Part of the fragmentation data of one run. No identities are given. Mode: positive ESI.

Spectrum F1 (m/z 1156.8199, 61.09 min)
307.1416 0.33
309.2747 0.74
485.5160 0.46
544.8342 0.36
580.4385 0.39
635.4115 0.17
652.6866 0.18
669.8384 1.00
671.5088 0.33
750.6973 0.32
832.8907 0.35
959.5585 0.26
995.0675 0.78
1057.6434 0.16
1070.0494 0.32
1125.1846 0.84
1133.1543 0.21
1139.2401 0.40

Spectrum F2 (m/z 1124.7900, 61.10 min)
468.2940 0.11
520.6443 0.15
522.4923 1.00
523.3856 0.13
537.8513 0.11
565.6491 0.15
626.6147 0.09
634.5261 0.17
657.7931 0.15
756.9194 0.09
787.4485 0.10
884.1942 0.20
962.8949 0.15
983.9913 0.19
1013.0659 0.36
1087.0564 0.21
1107.1792 0.60
1108.0627 0.16

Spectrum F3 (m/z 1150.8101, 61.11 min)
309.7755 0.15
473.3558 0.22
509.5284 0.17
511.3870 0.14
520.7644 0.24
526.6842 0.13
536.5900 0.14
538.6051 0.18
640.4629 0.21
644.9319 0.16
781.0170 0.20
814.0312 0.23
826.8899 0.22
936.8024 0.14
1019.1235 0.29
1039.3762 0.25
1119.3866 0.14
1133.2369 1.00

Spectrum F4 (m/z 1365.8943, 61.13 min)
772.7836 0.33
780.7225 0.90
796.6620 0.50
798.9402 1.00
815.0331 0.57
838.7976 0.52
1032.7537 0.39
1042.1349 0.19
1163.0829 0.48
1225.0663 0.34

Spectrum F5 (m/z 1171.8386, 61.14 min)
548.7830 0.03
561.6006 0.05
585.7645 0.02
644.8394 0.03
669.0251 0.03
705.8574 0.04
773.8943 0.02
795.7799 0.02
848.7854 0.04
1009.0537 0.07
1009.8955 0.06
1010.7932 1.00
1012.0129 0.08
1057.2277 0.05
1092.1277 0.04
1113.2473 0.09
1129.3705 0.07
1155.0659 0.16

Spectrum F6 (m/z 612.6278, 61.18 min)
268.3180 0.03
296.3415 0.05
299.3323 0.05
355.3511 0.03
356.3088 0.03
384.4422 0.09
412.4854 0.15
426.5040 0.10
510.6208 0.07
524.6486 0.05
538.6506 0.06
552.6700 0.09
556.5994 0.03
566.6851 0.09
576.6758 0.05
578.7648 0.05
594.7117 1.00
595.7085 0.03

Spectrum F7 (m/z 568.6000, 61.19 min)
97.1012 0.02
111.1170 0.01
266.2849 0.01
267.2682 0.16
268.2718 0.17
269.2746 0.02
272.2948 0.01
282.3155 0.01
284.2950 0.03
296.3307 0.03
300.3260 0.37
301.3304 0.01
302.3055 0.01
312.3265 0.02
549.5816 0.01
550.5344 0.01
550.6060 0.01
568.6023 1.00

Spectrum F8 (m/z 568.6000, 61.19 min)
239.2726 0.01
267.3002 0.29
268.2977 0.30
269.2787 0.04
272.3246 0.03
282.3322 0.03
284.3176 0.02
300.3549 1.00
301.2883 0.07
302.3400 0.02
312.3666 0.01
328.3850 0.01
513.3589 0.02
532.6970 0.02
549.7277 0.03
550.6909 0.23
551.7202 0.03

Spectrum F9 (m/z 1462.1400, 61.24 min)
339.3745 0.13
340.3776 0.08
364.2477 0.05
392.4157 0.40
393.4060 0.27
394.4214 0.05
462.4125 0.04
589.6674 0.10
590.6459 0.11
591.6830 0.12
713.7078 0.07
730.6627 0.48
731.6783 1.00
732.6666 0.51
955.0411 0.03
981.1501 0.09
982.0153 0.15
983.0369 0.26

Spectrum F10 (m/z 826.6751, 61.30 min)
184.0728 0.44
185.1144 0.06
186.1167 0.02
510.5540 0.02
646.9619 0.02
657.7943 0.02
683.7405 0.06
684.6498 0.12
685.7372 1.00
686.8943 0.02
750.7303 0.05
766.8158 0.02
767.6930 0.34
768.8436 0.03
790.9698 0.03
796.8293 0.02
808.8550 0.24
809.9725 0.02

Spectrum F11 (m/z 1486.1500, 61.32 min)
339.3502 0.12
367.4407 0.20
390.3489 0.21
392.3427 0.28
393.3772 0.04
418.4685 0.12
589.7045 0.08
597.8129 0.04
615.7103 0.25
712.8402 0.05
729.6638 0.05
730.7050 0.66
731.6552 0.03
754.9059 0.09
755.8668 0.05
756.7124 1.00
979.0321 0.10
1007.0660 0.25

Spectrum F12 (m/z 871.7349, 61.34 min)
184.0932 0.02
590.5181 0.01
680.9637 0.01
684.8108 0.02
685.8342 0.15
686.8053 1.00
687.6888 0.02
688.5475 0.02
691.2117 0.01
758.9172 0.01
773.1609 0.01
784.8492 0.01
811.9288 0.03
812.9330 0.02
826.9078 0.02
835.9430 0.02
853.8951 0.13
855.1223 0.04

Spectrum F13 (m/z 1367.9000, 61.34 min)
326.3694 0.15
637.6641 0.15
695.5737 0.32
741.7438 0.17
772.7301 0.68
773.6075 0.20
774.8250 0.50
778.9838 0.25
799.7361 0.47
800.8450 1.00
934.4056 0.15
947.6191 0.16
1094.1095 0.61
1100.0717 0.22
1206.1118 0.25
1224.0005 0.30
1318.8358 0.17
1350.2028 0.69

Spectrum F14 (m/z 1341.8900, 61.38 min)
568.7461 0.04
594.9005 0.08
658.8950 0.07
730.6406 0.12
745.7920 0.09
746.8115 0.13
748.8983 0.17
760.6989 0.05
772.9427 0.09
774.8627 1.00
775.7748 0.19
983.0845 0.05
1121.0377 0.05
1202.2772 0.06
1229.2487 0.06
1230.3065 0.12
1261.4042 0.07
1324.1824 0.13

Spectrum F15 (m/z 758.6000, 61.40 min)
184.0755 0.53
339.3245 0.08
340.3290 0.07
364.3334 0.14
365.3213 0.22
366.3376 0.08
367.3947 0.13
368.3718 0.25
369.3730 0.17
390.3434 0.58
391.3293 1.00
392.3295 0.55
394.4191 0.07
418.3703 0.24
419.3959 0.44
420.3880 0.31
617.7799 0.26
740.7347 0.59

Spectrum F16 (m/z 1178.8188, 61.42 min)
358.4446 0.27
458.5166 0.16
469.7174 0.11
550.5286 0.12
552.5516 0.12
566.7867 0.37
568.1556 0.30
577.6024 0.17
616.6131 0.15
630.7322 0.12
674.9447 0.27
692.8231 0.47
788.6273 0.12
1007.0369 0.28
1016.9967 1.00
1018.1508 0.19
1150.0664 0.27
1161.3379 0.25

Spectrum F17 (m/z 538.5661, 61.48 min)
95.0855 0.03
97.1012 0.04
109.1011 0.05
149.0446 0.05
183.1743 0.07
239.2369 1.00
267.2681 0.99
272.2945 0.04
299.0611 0.04
300.3269 0.05
301.0606 0.04
310.3112 0.03
323.3308 0.05
417.0351 0.05
419.8519 0.04
478.8660 0.05
508.5454 0.17
520.5450 0.32

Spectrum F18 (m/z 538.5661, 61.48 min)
183.1772 0.02
239.2684 0.42
240.1119 0.02
267.3206 0.50
281.1007 0.04
282.2264 0.05
283.1181 0.05
300.2967 0.10
478.7028 0.02
480.6584 0.07
485.5408 0.03
492.5878 0.03
503.5887 0.24
504.9524 0.09
508.6890 0.12
520.0179 0.07
520.8107 1.00
521.6675 0.17

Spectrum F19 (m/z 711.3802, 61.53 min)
337.3564 1.00
340.0848 0.23
342.4109 0.04
577.6044 0.06
578.7237 0.04
580.7507 0.04
586.8079 0.06
587.7498 0.06
590.7123 0.07
612.7594 0.07
613.6579 0.04
654.4731 0.07
655.7240 0.11
665.5439 0.09
666.6278 0.06
674.8969 0.04
692.8422 0.47
694.1676 0.85

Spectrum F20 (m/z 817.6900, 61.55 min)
184.0520 1.00
185.0852 0.10
186.0726 0.10
631.7070 0.12
632.6854 0.93
633.6089 0.02
634.2565 0.01
676.8749 0.01
719.7849 0.01
740.7567 0.01
754.8109 0.01
759.8607 0.02
799.8793 0.32
800.7799 0.01

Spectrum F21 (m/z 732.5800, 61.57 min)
95.0854 0.02
109.1011 0.02
121.1010 0.01
124.9999 0.01
135.1167 0.02
184.0732 1.00
294.3145 0.02
295.3197 0.03
339.2892 0.22
340.2925 0.37
341.2953 0.19
367.3209 0.03
368.3239 0.05
369.3258 0.04
392.2932 0.04
393.2951 0.05
394.2975 0.02
591.5711 0.05

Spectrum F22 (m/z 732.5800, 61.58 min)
184.0449 0.10
339.3600 0.17
340.3552 0.24
341.3397 0.09
364.3112 0.14
365.3203 0.14
366.3179 0.06
367.3724 0.03
368.3820 0.05
369.4384 0.02
392.3797 0.74
393.3670 1.00
394.3318 0.38
395.2033 0.02
591.6988 0.95
592.6689 0.02
713.7218 0.18
714.6901 0.21

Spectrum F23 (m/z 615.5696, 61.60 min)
263.3236 0.03
264.3033 0.08
265.3187 0.04
279.3240 0.25
305.3367 0.09
385.4410 0.03
414.4952 0.04
469.6514 0.06
475.3461 0.03
503.6615 0.04
541.6633 0.03
557.7085 0.07
559.6567 0.10
579.6765 0.08
580.8064 0.05
596.7712 0.62
597.7054 1.00
598.5966 0.06

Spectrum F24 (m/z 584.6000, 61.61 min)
296.3316 0.07
298.3043 0.02
299.2969 0.08
310.3286 0.03
312.3905 0.03
328.3364 0.02
338.4080 0.03
356.3857 0.55
370.4122 0.07
384.4268 0.06
398.4447 0.04
412.4948 0.03
524.6720 0.02
548.6949 0.03
550.7529 0.04
565.6534 0.03
566.6837 1.00
567.6960 0.04

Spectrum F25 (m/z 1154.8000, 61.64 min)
464.1275 0.11
554.7969 0.11
583.5261 0.04
594.4479 0.15
608.6614 0.15
622.4655 0.11
668.6353 0.29
770.8505 0.09
829.8375 0.20
831.0620 0.13
974.7308 0.16
1057.1604 0.23
1137.0559 1.00
1138.1625 0.23
1146.5763 0.28

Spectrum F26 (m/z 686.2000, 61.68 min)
149.0448 0.47
167.0553 0.19
221.0841 0.47
225.0428 0.51
239.0945 0.29
285.0094 0.26
299.0616 0.21
341.0175 0.40
342.0181 0.20
343.0157 0.43
355.0697 0.52
356.0699 0.32
357.0670 0.59
359.0284 0.99
360.0287 0.57
361.0257 1.00
429.0881 0.24
431.0862 0.45

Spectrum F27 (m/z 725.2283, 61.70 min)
364.3222 0.13
390.2797 0.21
577.5797 0.20
594.7324 0.14
608.8165 0.23
613.6956 0.12
659.7871 0.13
661.8055 0.15
664.7557 0.12
667.7594 0.18
668.6616 0.29
669.6625 0.97
680.0654 0.13
681.6935 0.29
682.7148 0.16
706.7740 0.97
707.7579 1.00
708.7220 0.11

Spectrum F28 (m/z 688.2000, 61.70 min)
149.0447 0.32
221.0842 0.27
223.0802 0.25
225.0430 0.26
227.0392 0.25
343.0151 0.44
356.0699 0.28
357.0672 0.77
358.0673 0.30
359.0351 0.32
359.0586 0.33
360.0285 0.44
361.0255 1.00
362.0260 0.49
363.0232 0.48
431.0864 0.66
432.0865 0.40
433.0841 0.54

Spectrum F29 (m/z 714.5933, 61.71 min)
292.3612 0.11
294.3624 0.41
536.9581 0.11
569.7328 0.11
573.6303 0.18
596.7551 0.94
597.7755 1.00
598.7065 0.11
611.8071 0.10
627.5461 0.52
656.6719 0.17
657.7343 0.13
669.6903 0.13
677.8718 0.94
678.8425 0.40
695.8630 0.88
696.8276 0.90
697.8715 0.16

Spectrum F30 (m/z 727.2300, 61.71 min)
337.3716 0.11
363.3352 0.33
364.2971 1.00
365.3119 0.18
388.2538 0.39
390.3199 0.31
391.3469 0.10
415.3930 0.08
586.7900 0.13
595.7786 0.10
596.7209 0.37
627.5724 1.00
628.6406 0.35
670.6245 0.27
671.7323 0.14
683.6637 0.12
708.7024 0.54
709.7614 0.46

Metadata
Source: Homo sapiens
Instrument: LTQ Orbitrap Velos
Preparation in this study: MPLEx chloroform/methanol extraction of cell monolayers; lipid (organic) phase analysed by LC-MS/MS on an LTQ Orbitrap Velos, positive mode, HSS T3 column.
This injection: method: lipidomics LC-MS/MS positive mode, HSS T3 column, LTQ Orbitrap Velos; material: primary human airway epithelial cells; treatment: mock infection; time: 36 h
Dataset: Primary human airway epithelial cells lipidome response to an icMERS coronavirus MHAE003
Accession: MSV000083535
